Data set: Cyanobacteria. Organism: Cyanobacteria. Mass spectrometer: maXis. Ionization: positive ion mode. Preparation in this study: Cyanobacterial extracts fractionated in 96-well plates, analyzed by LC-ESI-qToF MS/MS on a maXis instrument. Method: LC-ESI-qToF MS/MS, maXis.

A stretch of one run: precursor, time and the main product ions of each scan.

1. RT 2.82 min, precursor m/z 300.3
86.1 = 8.42
86.6 = 8.27
140.1 = 8.12
149.1 = 9.03
163.0 = 9.03
165.0 = 7.50
180.0 = 7.97
210.6 = 9.34
217.1 = 11.03
218.1 = 11.03
221.1 = 7.50
223.1 = 9.03
239.2 = 9.95
255.0 = 8.58
257.3 = 8.42
268.6 = 9.80
298.3 = 7.81
300.3 = 100.00

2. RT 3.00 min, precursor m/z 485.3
114.3 = 22.62
215.2 = 22.22
254.8 = 21.03
264.1 = 21.83
265.9 = 23.80
295.2 = 21.42
344.6 = 20.63
412.3 = 24.21
413.3 = 55.96
414.3 = 27.78
431.3 = 29.76
438.8 = 22.22
448.3 = 29.76
449.3 = 28.56
466.3 = 56.35
470.3 = 100.00
471.3 = 29.76
485.3 = 40.09

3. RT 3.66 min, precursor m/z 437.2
117.1 = 8.94
135.0 = 8.28
195.1 = 8.28
198.0 = 8.44
231.1 = 8.11
253.1 = 8.94
275.0 = 8.78
280.9 = 8.28
357.9 = 8.11
386.6 = 9.27
393.5 = 8.44
396.2 = 9.44
408.3 = 10.27
435.2 = 9.11
435.3 = 14.90
435.3 = 12.08
437.2 = 100.00
437.3 = 20.53

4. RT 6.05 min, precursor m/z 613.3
181.4 = 5.45
245.1 = 4.84
262.2 = 5.81
297.2 = 6.90
301.1 = 26.27
302.1 = 4.84
303.2 = 5.08
305.2 = 6.05
331.9 = 5.93
335.1 = 100.00
336.1 = 30.40
336.2 = 5.21
337.1 = 9.20
431.0 = 6.66
518.8 = 4.96
528.8 = 6.17
539.8 = 5.45
588.8 = 5.33

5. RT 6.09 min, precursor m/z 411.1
159.0 = 8.60
203.0 = 7.85
207.1 = 8.60
239.1 = 10.10
248.3 = 9.53
301.1 = 74.02
302.1 = 21.31
326.9 = 8.41
335.1 = 9.34
346.4 = 9.16
348.0 = 7.85
371.2 = 14.95
389.7 = 8.22
408.9 = 8.41
409.3 = 14.95
411.0 = 8.97
411.1 = 100.00
411.3 = 13.27

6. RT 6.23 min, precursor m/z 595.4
156.1 = 7.50
225.1 = 6.60
247.1 = 6.73
271.2 = 5.18
279.9 = 6.21
303.1 = 5.82
316.9 = 6.21
317.1 = 5.04
329.2 = 6.47
332.9 = 5.43
460.3 = 6.47
469.8 = 6.08
501.8 = 5.82
529.3 = 6.47
537.5 = 5.43
539.4 = 6.73
554.4 = 6.73
595.4 = 100.00

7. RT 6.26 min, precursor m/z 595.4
186.3 = 3.64
194.1 = 3.64
280.9 = 4.04
301.1 = 6.99
317.1 = 4.43
318.1 = 3.84
319.1 = 3.64
319.2 = 7.09
375.9 = 4.33
394.8 = 3.84
441.6 = 3.55
451.2 = 3.94
504.3 = 4.63
523.3 = 3.55
566.1 = 4.04
592.9 = 4.93
593.6 = 3.94
595.4 = 100.00

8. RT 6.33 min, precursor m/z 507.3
139.1 = 5.47
155.1 = 5.35
170.1 = 5.11
172.1 = 5.47
237.1 = 5.84
243.1 = 5.35
259.1 = 7.06
288.9 = 4.75
299.0 = 5.72
343.1 = 4.99
353.2 = 6.20
420.0 = 4.99
420.6 = 5.11
421.2 = 8.51
436.4 = 6.32
487.2 = 4.87
505.7 = 5.23
507.3 = 100.00

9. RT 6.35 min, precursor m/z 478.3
165.1 = 11.71
253.2 = 8.83
299.1 = 9.03
318.1 = 9.03
327.0 = 8.62
349.2 = 10.27
367.1 = 10.68
391.2 = 8.62
397.2 = 10.06
397.2 = 8.42
408.9 = 9.45
434.3 = 15.81
435.3 = 12.52
436.3 = 10.06
438.3 = 13.15
449.3 = 14.99
478.3 = 100.00
478.6 = 11.29

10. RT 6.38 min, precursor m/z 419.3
47.7 = 5.88
112.0 = 5.88
152.0 = 8.97
166.7 = 6.47
171.1 = 6.62
188.1 = 7.79
223.9 = 6.03
286.2 = 6.76
293.1 = 6.76
294.6 = 6.32
300.9 = 7.06
305.2 = 7.35
350.9 = 10.88
356.2 = 11.47
416.3 = 6.91
417.3 = 12.21
419.2 = 35.60
419.3 = 100.00

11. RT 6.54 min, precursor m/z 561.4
160.8 = 5.64
220.9 = 6.68
243.9 = 5.64
279.9 = 7.57
284.9 = 6.68
287.2 = 6.53
288.9 = 16.32
346.9 = 6.53
356.9 = 6.08
372.2 = 6.53
401.1 = 5.64
468.8 = 8.16
492.1 = 6.08
498.3 = 8.75
511.2 = 6.38
519.5 = 6.98
542.4 = 6.68
561.4 = 100.00

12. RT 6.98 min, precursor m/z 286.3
81.5 = 3.49
82.7 = 3.41
98.6 = 3.34
104.5 = 3.65
105.6 = 3.49
128.9 = 3.41
157.1 = 3.81
186.2 = 3.41
220.9 = 7.15
240.2 = 3.65
242.2 = 4.21
250.9 = 4.05
254.1 = 4.21
268.3 = 3.73
269.2 = 3.81
269.3 = 3.41
284.3 = 11.20
286.3 = 100.00

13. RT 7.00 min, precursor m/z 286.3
84.5 = 3.30
121.5 = 2.75
122.1 = 2.93
139.0 = 2.99
167.3 = 2.62
204.0 = 2.81
209.5 = 2.87
220.9 = 5.73
240.9 = 5.67
241.5 = 2.81
242.5 = 2.99
243.1 = 2.87
243.2 = 2.62
284.2 = 2.75
284.3 = 6.41
284.3 = 10.19
286.1 = 3.48
286.3 = 100.00

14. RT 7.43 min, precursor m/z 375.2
135.0 = 9.48
201.8 = 10.97
215.1 = 8.36
220.9 = 8.92
255.9 = 7.43
271.1 = 10.03
274.3 = 9.11
277.2 = 9.67
293.4 = 9.48
296.0 = 8.73
331.2 = 8.73
373.2 = 9.48
374.9 = 8.36
375.1 = 9.85
375.2 = 13.57
375.2 = 100.00
375.3 = 7.81
375.3 = 7.43

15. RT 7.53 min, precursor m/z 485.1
159.0 = 4.38
288.9 = 5.98
318.2 = 2.99
336.9 = 2.92
346.8 = 3.05
350.9 = 2.92
369.2 = 3.12
371.2 = 3.19
393.7 = 3.25
405.2 = 3.65
420.4 = 2.79
441.0 = 2.92
441.1 = 2.99
442.2 = 2.66
447.1 = 2.79
453.3 = 5.64
483.3 = 2.92
485.1 = 100.00

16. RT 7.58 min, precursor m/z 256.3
56.0 = 5.79
70.0 = 6.35
97.1 = 6.92
108.6 = 5.65
158.9 = 6.07
170.0 = 7.48
185.0 = 9.46
188.0 = 5.93
189.1 = 6.78
203.0 = 8.33
210.2 = 5.65
214.0 = 6.21
234.9 = 5.51
236.9 = 8.47
244.1 = 5.93
249.3 = 7.06
256.3 = 100.00
256.3 = 8.19

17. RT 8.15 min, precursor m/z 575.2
129.3 = 6.41
170.0 = 5.65
230.1 = 6.66
237.1 = 7.04
246.1 = 6.16
290.9 = 5.91
319.2 = 6.91
336.1 = 6.66
344.4 = 6.16
355.1 = 100.00
356.1 = 23.74
357.1 = 13.32
444.2 = 67.48
445.2 = 13.70
446.2 = 10.93
540.3 = 6.66
575.3 = 8.29
575.4 = 7.04

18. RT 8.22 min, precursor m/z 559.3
52.6 = 3.13
243.1 = 8.98
288.9 = 3.00
339.1 = 100.00
340.1 = 34.20
350.1 = 3.60
356.9 = 3.93
413.2 = 5.29
424.2 = 4.63
424.9 = 3.04
425.2 = 3.18
428.2 = 24.24
429.2 = 7.39
443.2 = 2.95
455.2 = 2.81
556.3 = 2.90
559.3 = 5.29
559.4 = 8.09

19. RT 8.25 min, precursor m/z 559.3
59.7 = 3.38
137.1 = 6.21
243.1 = 6.43
288.9 = 3.83
319.1 = 5.82
339.1 = 100.00
340.1 = 24.40
349.1 = 6.99
350.1 = 3.99
354.2 = 3.38
356.9 = 3.83
424.2 = 6.10
428.2 = 24.12
429.2 = 7.54
430.2 = 4.82
443.2 = 3.83
559.3 = 7.49
559.4 = 15.25

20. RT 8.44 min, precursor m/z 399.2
141.2 = 7.68
157.8 = 10.24
220.0 = 9.33
230.2 = 8.59
240.9 = 8.23
263.2 = 8.96
265.0 = 7.50
309.6 = 11.33
321.2 = 7.86
325.2 = 7.68
329.2 = 7.86
331.9 = 7.68
332.3 = 9.69
340.2 = 7.50
353.1 = 9.69
353.4 = 7.86
357.2 = 9.87
399.2 = 100.00

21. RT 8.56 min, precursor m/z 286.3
95.1 = 4.13
113.1 = 4.71
129.1 = 5.17
157.0 = 5.62
195.2 = 5.51
209.1 = 5.40
220.9 = 9.64
233.1 = 4.25
239.0 = 4.02
239.2 = 4.02
252.5 = 4.48
268.3 = 4.59
284.1 = 5.74
284.3 = 15.27
286.2 = 3.10
286.3 = 100.00

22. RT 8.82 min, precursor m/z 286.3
49.9 = 6.34
100.0 = 6.34
102.8 = 8.36
111.3 = 5.62
113.1 = 5.47
145.0 = 6.77
145.9 = 7.50
177.1 = 5.04
215.1 = 7.64
220.9 = 6.05
226.7 = 7.06
232.6 = 8.50
255.1 = 6.20
284.2 = 7.20
284.3 = 36.45
286.2 = 5.47
286.3 = 100.00
286.4 = 8.07

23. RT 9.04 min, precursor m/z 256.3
73.0 = 2.85
86.6 = 2.65
111.1 = 2.52
145.2 = 3.78
172.5 = 2.59
179.0 = 3.25
182.2 = 3.18
188.9 = 3.38
195.1 = 2.78
200.9 = 3.45
210.9 = 3.31
216.4 = 2.92
218.4 = 2.65
220.0 = 3.31
234.8 = 4.04
238.3 = 2.65
256.1 = 3.18
256.3 = 100.00

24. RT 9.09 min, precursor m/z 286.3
155.1 = 4.60
166.8 = 4.83
181.9 = 4.49
186.3 = 5.06
194.1 = 4.72
201.9 = 6.68
206.0 = 4.60
231.9 = 5.29
239.3 = 5.18
248.2 = 5.87
259.4 = 5.29
260.9 = 4.49
263.9 = 5.06
266.3 = 4.83
284.1 = 5.06
284.2 = 5.41
284.3 = 17.96
286.3 = 100.00

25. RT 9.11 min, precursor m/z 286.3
64.1 = 5.89
159.0 = 5.36
179.1 = 5.62
185.0 = 6.29
218.9 = 6.83
219.1 = 5.36
220.9 = 9.77
221.0 = 6.02
236.0 = 6.70
239.0 = 6.16
242.4 = 5.22
255.6 = 5.89
264.9 = 5.89
268.3 = 5.62
284.3 = 6.02
284.3 = 13.12
286.2 = 5.62
286.3 = 100.00

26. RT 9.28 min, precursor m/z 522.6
140.6 = 7.49
191.6 = 7.98
214.7 = 7.49
248.9 = 9.61
253.0 = 6.84
309.1 = 7.82
320.9 = 7.17
354.6 = 7.33
384.8 = 8.47
388.9 = 7.17
394.2 = 7.33
453.9 = 7.17
473.5 = 7.33
481.2 = 6.68
481.3 = 6.68
490.3 = 7.82
522.2 = 9.12
522.6 = 100.00

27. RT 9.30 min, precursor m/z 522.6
157.1 = 6.95
173.2 = 10.69
184.9 = 6.02
215.1 = 9.09
227.0 = 10.30
293.2 = 5.48
294.9 = 7.35
386.9 = 4.95
388.9 = 6.02
410.8 = 5.21
452.3 = 5.62
473.8 = 5.88
477.3 = 6.15
507.2 = 5.21
518.8 = 6.28
520.6 = 6.02
522.6 = 100.00
522.8 = 6.95

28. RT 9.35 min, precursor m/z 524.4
252.9 = 5.55
258.2 = 5.55
260.0 = 5.69
283.2 = 6.25
306.0 = 5.69
382.3 = 6.25
388.8 = 6.81
410.3 = 5.69
464.5 = 6.11
500.0 = 7.64
510.4 = 5.83
521.1 = 5.42
522.2 = 6.67
522.5 = 7.09
522.6 = 100.00
524.0 = 6.11
524.4 = 55.81
524.6 = 16.81

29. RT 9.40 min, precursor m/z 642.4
135.1 = 7.24
159.0 = 7.39
199.1 = 7.10
227.0 = 8.10
257.0 = 6.68
277.2 = 10.94
307.1 = 6.25
378.8 = 6.25
420.9 = 7.10
424.9 = 6.39
431.2 = 6.68
611.4 = 6.54
639.4 = 7.10
640.1 = 6.96
640.4 = 17.33
640.6 = 7.10
642.4 = 100.00
642.5 = 6.82

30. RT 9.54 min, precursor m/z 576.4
177.1 = 9.52
181.1 = 5.21
227.0 = 7.42
306.9 = 7.51
438.8 = 5.41
439.1 = 5.81
441.9 = 6.62
481.1 = 5.11
492.5 = 5.31
495.2 = 5.11
532.1 = 5.61
565.9 = 10.92
573.4 = 5.71
573.9 = 5.31
574.0 = 5.51
576.4 = 100.00
576.5 = 5.31
576.7 = 5.51

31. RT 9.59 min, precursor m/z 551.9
226.9 = 43.14
242.9 = 41.03
295.2 = 47.35
320.9 = 42.09
375.2 = 38.95
417.2 = 38.95
516.9 = 56.83
518.3 = 47.35
518.8 = 49.46
523.0 = 47.35
531.0 = 57.86
542.9 = 37.90
543.4 = 98.92
548.3 = 51.57
551.6 = 36.84
551.6 = 66.29
551.9 = 100.00

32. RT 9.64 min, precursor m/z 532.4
173.2 = 4.08
232.1 = 4.40
232.6 = 4.32
271.3 = 4.80
276.1 = 4.40
276.6 = 4.08
298.2 = 4.08
298.7 = 4.80
347.7 = 4.00
358.8 = 4.71
371.2 = 4.08
395.7 = 4.00
426.8 = 3.92
521.9 = 7.92
529.4 = 4.16
530.4 = 6.40
530.5 = 5.20
532.4 = 100.00

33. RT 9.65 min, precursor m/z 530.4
133.0 = 60.02
163.9 = 67.18
174.2 = 61.45
177.1 = 62.89
210.1 = 77.17
329.2 = 100.00
392.0 = 68.58
395.2 = 88.62
395.7 = 62.89
397.2 = 65.75
449.1 = 64.32
466.2 = 64.32
482.8 = 60.02
521.9 = 60.02
527.4 = 60.02
528.4 = 85.76
530.3 = 70.01
530.5 = 62.89

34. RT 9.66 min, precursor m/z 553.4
216.9 = 8.44
232.2 = 5.63
288.9 = 5.19
294.9 = 5.52
343.2 = 5.09
430.9 = 6.17
484.9 = 5.52
488.2 = 5.30
500.2 = 5.19
520.3 = 6.38
541.0 = 5.41
542.9 = 6.49
550.6 = 6.60
550.6 = 15.59
550.7 = 6.06
551.1 = 5.19
551.6 = 7.36
553.4 = 100.00

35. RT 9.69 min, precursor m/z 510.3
141.5 = 5.08
210.1 = 4.90
226.9 = 6.09
276.2 = 5.54
287.2 = 4.34
301.2 = 4.71
306.9 = 4.34
378.9 = 4.71
398.2 = 4.62
442.9 = 5.73
491.8 = 4.43
506.3 = 5.63
507.8 = 4.90
507.9 = 6.28
508.4 = 5.73
508.6 = 16.89
510.3 = 100.00
510.4 = 4.80

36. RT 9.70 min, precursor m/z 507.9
73.5 = 63.04
91.0 = 71.24
235.1 = 67.12
238.9 = 64.40
276.1 = 56.16
326.3 = 64.40
327.2 = 54.80
372.2 = 97.28
374.2 = 54.80
396.8 = 68.52
422.8 = 57.56
423.1 = 63.04
481.3 = 54.80
499.4 = 78.08
499.8 = 61.64
504.8 = 78.08
507.5 = 54.80
507.9 = 100.00

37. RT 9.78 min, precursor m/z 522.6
144.1 = 3.63
179.2 = 4.26
186.7 = 3.21
227.0 = 3.28
232.1 = 3.77
320.9 = 4.53
329.1 = 3.56
355.9 = 3.49
386.8 = 3.21
388.9 = 5.58
482.2 = 3.70
488.3 = 7.75
488.8 = 3.28
489.3 = 3.21
494.8 = 3.21
518.3 = 3.84
520.6 = 3.63
522.6 = 100.00

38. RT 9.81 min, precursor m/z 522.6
256.9 = 7.21
260.6 = 6.36
308.1 = 6.36
320.2 = 7.56
320.9 = 8.07
367.9 = 6.70
386.9 = 9.28
387.1 = 9.62
388.9 = 17.36
453.2 = 7.21
457.9 = 8.42
477.1 = 7.21
489.3 = 9.45
489.8 = 8.94
499.2 = 7.56
501.2 = 8.25
520.6 = 6.87
522.6 = 100.00

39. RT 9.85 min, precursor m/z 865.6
195.2 = 9.21
224.9 = 9.87
226.9 = 33.98
288.9 = 10.31
294.9 = 9.65
329.3 = 9.43
430.9 = 14.70
498.9 = 9.87
578.8 = 10.96
589.9 = 12.50
609.4 = 9.65
695.5 = 9.43
697.1 = 10.53
700.7 = 9.87
731.2 = 10.31
801.8 = 11.40
865.2 = 11.18
865.6 = 100.00

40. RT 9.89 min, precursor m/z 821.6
159.0 = 9.79
227.0 = 19.78
230.9 = 11.11
329.0 = 6.97
465.2 = 7.72
469.2 = 8.10
495.9 = 6.59
528.2 = 6.78
620.8 = 5.46
633.2 = 6.97
685.5 = 7.53
687.6 = 7.15
705.0 = 8.85
736.0 = 7.15
821.6 = 100.00

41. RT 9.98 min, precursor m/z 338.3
71.1 = 6.34
111.1 = 6.34
139.1 = 6.06
142.1 = 7.41
142.9 = 6.47
150.1 = 6.34
184.2 = 9.70
209.2 = 6.06
212.2 = 6.87
221.2 = 6.06
254.2 = 6.47
268.3 = 7.82
278.1 = 6.20
282.3 = 6.20
296.3 = 9.84
303.3 = 9.16
321.3 = 16.17
338.3 = 100.00

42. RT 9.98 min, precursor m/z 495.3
227.0 = 25.78
242.3 = 4.75
270.3 = 6.47
270.3 = 5.93
295.0 = 4.96
321.8 = 4.86
346.1 = 5.50
350.7 = 4.96
357.2 = 4.86
381.3 = 5.93
429.1 = 7.66
437.9 = 5.18
438.2 = 4.75
453.8 = 4.75
492.5 = 6.15
495.1 = 6.79
495.3 = 100.00
495.6 = 17.15

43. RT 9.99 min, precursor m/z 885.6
159.0 = 8.80
232.9 = 7.57
255.4 = 7.57
317.1 = 8.28
320.9 = 10.03
334.2 = 8.80
359.9 = 8.10
388.9 = 10.91
413.3 = 35.03
430.9 = 8.62
456.8 = 9.51
494.6 = 33.45
495.3 = 100.00
495.4 = 9.51
495.6 = 11.62
496.3 = 26.59
585.3 = 7.75
885.6 = 11.80

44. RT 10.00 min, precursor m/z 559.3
56.9 = 2.94
226.9 = 3.04
279.3 = 3.04
355.1 = 100.00
356.1 = 43.38
357.1 = 7.04
358.1 = 4.53
371.2 = 4.10
413.3 = 3.04
424.9 = 4.68
444.2 = 23.75
445.2 = 14.03
446.2 = 6.46
447.2 = 3.04
493.1 = 2.99
559.3 = 6.74
559.4 = 8.00
559.5 = 4.58

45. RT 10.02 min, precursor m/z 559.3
227.0 = 4.60
288.9 = 2.19
355.1 = 100.00
356.1 = 26.64
357.1 = 11.04
358.1 = 4.15
444.2 = 30.98
445.2 = 10.64
446.2 = 3.30
559.3 = 8.10
559.4 = 2.12

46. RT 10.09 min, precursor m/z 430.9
111.1 = 5.67
147.5 = 5.80
159.0 = 8.88
163.0 = 6.29
176.1 = 5.18
183.3 = 5.18
226.3 = 5.80
227.0 = 100.00
228.0 = 9.00
232.1 = 6.41
362.2 = 6.29
369.8 = 7.77
373.2 = 5.18
374.3 = 5.80
428.2 = 5.55
429.2 = 6.90
429.3 = 25.15
431.3 = 10.11

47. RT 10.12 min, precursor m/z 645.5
125.1 = 9.72
159.0 = 25.15
184.9 = 9.30
227.0 = 16.92
235.1 = 10.78
242.9 = 10.36
362.9 = 14.79
377.9 = 9.72
379.9 = 10.15
439.2 = 9.30
439.9 = 10.78
447.3 = 10.57
497.0 = 11.63
507.1 = 14.38
643.6 = 10.36
643.9 = 9.52
645.3 = 9.72
645.5 = 100.00

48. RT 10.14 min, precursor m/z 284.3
47.0 = 7.54
86.0 = 5.47
98.4 = 5.77
135.1 = 5.18
168.2 = 6.66
220.9 = 5.62
228.1 = 7.10
243.9 = 6.51
265.3 = 7.54
266.3 = 9.47
268.3 = 6.36
284.2 = 5.18
284.3 = 100.00

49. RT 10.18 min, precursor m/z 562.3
216.6 = 11.27
227.0 = 10.66
288.9 = 9.84
318.2 = 12.50
354.9 = 9.63
355.1 = 100.00
356.1 = 41.60
357.1 = 9.42
362.9 = 9.63
430.9 = 23.77
444.2 = 39.97
445.2 = 9.42
453.2 = 9.42
484.9 = 9.22
496.4 = 10.04
526.4 = 15.58
559.4 = 19.06
560.4 = 15.16

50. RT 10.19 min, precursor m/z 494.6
159.0 = 2.15
189.0 = 2.20
210.1 = 2.55
227.0 = 11.34
242.3 = 2.20
243.0 = 2.25
260.5 = 2.45
262.3 = 2.15
268.4 = 2.90
288.9 = 6.64
356.9 = 2.15
361.0 = 2.15
362.9 = 4.94
364.6 = 2.15
419.6 = 2.15
494.5 = 2.45
494.6 = 100.00
494.8 = 2.75

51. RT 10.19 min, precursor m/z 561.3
251.2 = 6.36
307.3 = 7.02
345.5 = 5.96
354.5 = 6.23
355.1 = 100.00
356.1 = 17.35
357.1 = 9.67
385.2 = 6.62
444.2 = 30.08
445.2 = 14.44
480.0 = 6.76
515.2 = 7.81
558.4 = 10.73
558.6 = 11.79
559.3 = 7.29
559.4 = 7.29
559.6 = 6.62
561.3 = 10.86

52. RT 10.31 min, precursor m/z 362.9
81.2 = 9.23
159.0 = 100.00
159.0 = 9.03
192.5 = 8.23
218.2 = 7.03
223.1 = 10.24
226.6 = 10.04
227.0 = 83.54
249.2 = 7.03
313.0 = 7.03
360.3 = 19.27
361.2 = 16.06
361.2 = 17.87
362.7 = 8.84
363.2 = 27.10
363.2 = 14.45
363.2 = 14.66
363.3 = 11.24

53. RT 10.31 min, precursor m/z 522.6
117.9 = 4.18
160.0 = 3.93
184.9 = 7.53
218.9 = 3.43
236.1 = 3.43
256.8 = 5.10
280.5 = 4.68
306.9 = 3.93
320.9 = 8.03
379.7 = 4.43
456.9 = 3.93
466.4 = 3.76
489.3 = 3.85
489.8 = 3.68
517.6 = 3.68
519.5 = 3.51
520.6 = 4.10
522.6 = 100.00

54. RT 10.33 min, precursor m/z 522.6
91.0 = 4.15
98.9 = 3.37
184.9 = 7.06
186.1 = 4.23
210.4 = 4.94
240.9 = 3.60
250.9 = 4.39
268.3 = 4.31
269.9 = 3.84
270.3 = 5.64
318.9 = 4.70
321.9 = 3.53
385.9 = 3.29
388.9 = 3.13
488.3 = 4.31
519.5 = 3.45
522.3 = 3.60
522.6 = 100.00

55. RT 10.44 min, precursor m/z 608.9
159.0 = 54.93
177.0 = 47.24
201.0 = 87.89
226.9 = 100.00
268.0 = 48.34
269.0 = 45.04
299.9 = 46.14
301.7 = 46.14
311.3 = 46.14
379.0 = 61.52
396.8 = 52.73
511.4 = 45.04
565.7 = 48.34
576.4 = 46.14
606.4 = 60.45
606.9 = 49.44
607.4 = 48.34
608.9 = 52.73

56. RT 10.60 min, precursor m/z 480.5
98.4 = 3.68
103.1 = 4.39
116.1 = 3.59
180.1 = 3.95
184.9 = 3.59
190.9 = 3.59
228.2 = 7.63
229.2 = 3.77
256.3 = 20.62
256.3 = 7.54
276.9 = 4.65
284.8 = 4.82
285.3 = 4.39
312.3 = 4.12
344.1 = 4.03
412.7 = 4.12
441.3 = 7.37
480.5 = 100.00

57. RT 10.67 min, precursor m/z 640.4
159.0 = 4.47
173.2 = 3.63
301.2 = 3.08
352.8 = 3.08
374.9 = 2.96
382.2 = 3.14
384.2 = 3.20
430.9 = 3.27
443.4 = 4.05
575.1 = 4.65
588.2 = 3.14
634.9 = 3.81
637.9 = 3.20
638.0 = 7.32
638.3 = 3.69
638.5 = 14.15
640.4 = 100.00
640.6 = 4.71

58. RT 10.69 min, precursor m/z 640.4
138.1 = 2.32
161.1 = 2.51
227.0 = 9.98
283.3 = 2.92
287.1 = 2.27
439.2 = 3.81
471.4 = 2.37
503.1 = 2.41
503.1 = 2.23
507.1 = 2.92
572.8 = 2.46
606.4 = 3.57
637.0 = 2.27
638.0 = 7.38
640.1 = 2.27
640.3 = 2.37
640.4 = 100.00
640.6 = 2.83

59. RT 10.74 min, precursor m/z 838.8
159.0 = 34.23
216.9 = 8.44
227.0 = 100.00
228.0 = 8.12
257.0 = 7.50
295.0 = 9.53
298.9 = 9.06
362.9 = 15.94
363.9 = 7.65
430.9 = 9.69
498.8 = 7.65
498.9 = 17.35
566.9 = 34.84
634.9 = 27.66
702.9 = 47.34
770.8 = 8.12
781.7 = 7.65
838.9 = 7.97

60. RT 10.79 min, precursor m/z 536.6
130.0 = 7.14
267.0 = 7.73
284.3 = 17.09
285.3 = 8.17
336.9 = 8.32
369.1 = 6.09
381.8 = 6.54
396.9 = 6.09
404.9 = 7.73
441.3 = 10.55
465.2 = 6.24
492.6 = 12.63
500.8 = 6.24
533.4 = 8.92
534.3 = 10.55
534.4 = 6.39
534.6 = 6.39
536.6 = 100.00

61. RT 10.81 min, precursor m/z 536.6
159.0 = 7.04
172.9 = 8.33
284.3 = 10.06
318.8 = 6.61
321.0 = 8.04
352.8 = 9.20
371.2 = 8.48
389.2 = 6.90
394.5 = 6.90
441.3 = 10.20
471.8 = 10.63
499.3 = 7.76
502.8 = 7.62
512.0 = 6.90
533.3 = 10.20
533.8 = 12.07
534.3 = 11.35
536.6 = 100.00

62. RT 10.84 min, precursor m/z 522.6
128.3 = 3.61
146.2 = 3.41
184.9 = 7.22
226.9 = 3.09
228.2 = 3.48
263.1 = 3.55
270.3 = 4.60
320.9 = 4.73
321.9 = 3.09
371.2 = 3.28
388.8 = 3.48
472.9 = 3.09
480.5 = 5.91
481.9 = 3.09
520.3 = 3.35
520.6 = 4.60
520.8 = 3.22
522.6 = 100.00

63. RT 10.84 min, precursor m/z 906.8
91.0 = 11.55
159.0 = 19.40
161.9 = 10.16
226.9 = 100.00
294.9 = 13.85
336.9 = 11.55
347.2 = 10.63
352.9 = 10.16
362.9 = 20.79
430.9 = 16.16
494.6 = 10.39
498.9 = 19.17
520.2 = 11.78
566.9 = 29.32
634.9 = 20.09
702.9 = 20.79
770.9 = 17.32
907.0 = 11.55

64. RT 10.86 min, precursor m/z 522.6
227.0 = 3.65
269.3 = 2.91
270.3 = 4.85
298.9 = 2.80
320.9 = 4.51
332.2 = 2.97
388.9 = 5.08
444.4 = 2.97
453.0 = 3.02
453.1 = 3.59
455.3 = 2.68
456.2 = 3.20
480.5 = 4.96
486.3 = 2.74
490.3 = 2.68
520.5 = 4.56
520.6 = 3.94
522.6 = 100.00

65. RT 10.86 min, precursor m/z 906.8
60.6 = 9.83
83.6 = 9.27
159.0 = 32.71
227.0 = 100.00
238.9 = 8.70
294.9 = 19.67
295.0 = 9.45
362.9 = 29.86
430.9 = 24.95
433.9 = 9.64
498.9 = 20.79
634.9 = 27.03
702.9 = 17.20
771.9 = 10.96
813.6 = 10.39
838.8 = 18.53
864.8 = 8.89
903.6 = 9.27

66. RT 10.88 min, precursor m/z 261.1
48.9 = 4.40
49.7 = 6.11
52.5 = 6.48
118.7 = 4.77
132.0 = 6.23
141.2 = 5.62
179.0 = 10.39
181.0 = 5.01
189.3 = 5.50
190.0 = 4.52
191.0 = 5.75
241.1 = 4.77
255.8 = 6.36
258.3 = 5.01
258.8 = 4.40
259.0 = 9.90
259.2 = 4.52
261.1 = 100.00

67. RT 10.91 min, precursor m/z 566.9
88.6 = 7.53
124.2 = 8.81
159.0 = 71.00
203.1 = 7.69
227.0 = 100.00
266.0 = 8.81
294.9 = 36.87
362.9 = 82.52
363.9 = 15.38
430.9 = 55.91
432.9 = 7.69
455.3 = 10.10
498.9 = 8.33
502.5 = 9.61
548.6 = 7.53
564.3 = 7.69
566.6 = 8.81
566.6 = 12.02

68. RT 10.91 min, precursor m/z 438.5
159.0 = 5.67
186.9 = 4.90
242.3 = 4.90
264.2 = 4.90
267.6 = 4.78
270.3 = 4.67
272.3 = 5.12
301.2 = 7.68
321.9 = 5.00
330.1 = 5.12
371.2 = 18.02
372.2 = 10.57
401.2 = 5.45
402.3 = 4.90
406.7 = 6.23
418.9 = 5.00
435.3 = 4.78
438.5 = 100.00

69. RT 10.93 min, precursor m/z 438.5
145.0 = 8.02
149.1 = 10.24
199.0 = 7.68
214.1 = 7.34
270.3 = 7.51
325.8 = 7.17
340.2 = 8.70
348.8 = 9.56
369.1 = 6.99
371.2 = 21.84
372.2 = 13.13
373.0 = 8.19
379.0 = 8.70
410.1 = 8.02
435.1 = 7.68
438.2 = 12.96
438.5 = 100.00
438.6 = 7.51

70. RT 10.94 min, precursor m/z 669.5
136.1 = 8.04
136.1 = 10.66
159.0 = 16.43
226.9 = 42.48
235.1 = 8.92
294.9 = 14.16
355.0 = 8.22
362.9 = 34.45
430.9 = 25.34
432.9 = 7.87
463.2 = 10.66
476.0 = 8.92
498.9 = 11.89
554.2 = 8.57
619.8 = 8.22
666.7 = 8.04
669.4 = 8.39
669.5 = 100.00

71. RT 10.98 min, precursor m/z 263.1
52.3 = 8.19
119.4 = 8.75
123.2 = 9.50
130.1 = 8.94
135.0 = 7.07
139.1 = 8.94
153.4 = 8.01
159.5 = 7.82
162.9 = 9.31
173.7 = 8.38
181.0 = 7.64
219.8 = 7.45
220.1 = 8.01
242.0 = 8.38
242.9 = 7.82
247.3 = 9.12
261.1 = 100.00
263.1 = 74.12

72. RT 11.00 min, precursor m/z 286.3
140.1 = 9.19
159.0 = 15.20
184.9 = 8.83
205.9 = 7.42
216.9 = 10.78
217.1 = 7.24
226.2 = 7.95
227.0 = 11.13
243.2 = 7.42
243.9 = 17.31
245.9 = 8.48
259.1 = 7.60
269.2 = 8.83
274.2 = 8.13
284.3 = 13.60
284.3 = 14.84
286.1 = 9.19
286.3 = 100.00

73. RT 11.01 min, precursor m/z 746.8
159.0 = 15.50
204.6 = 9.54
227.0 = 53.66
271.0 = 8.75
354.9 = 8.75
404.9 = 10.14
444.9 = 9.74
475.0 = 10.53
477.0 = 10.53
609.4 = 14.90
693.4 = 9.94
709.4 = 100.00
709.7 = 11.53
710.4 = 44.73
711.4 = 8.75
731.9 = 10.93
744.8 = 12.72
746.8 = 39.36

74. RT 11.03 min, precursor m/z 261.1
44.9 = 5.89
54.5 = 6.21
122.1 = 6.05
135.1 = 7.48
164.1 = 7.01
179.0 = 6.53
185.1 = 7.01
188.6 = 6.05
190.9 = 6.05
191.0 = 13.70
213.0 = 5.57
221.8 = 5.89
227.1 = 7.48
253.0 = 8.28
258.3 = 5.73
259.0 = 17.99
259.1 = 11.30
261.1 = 100.00
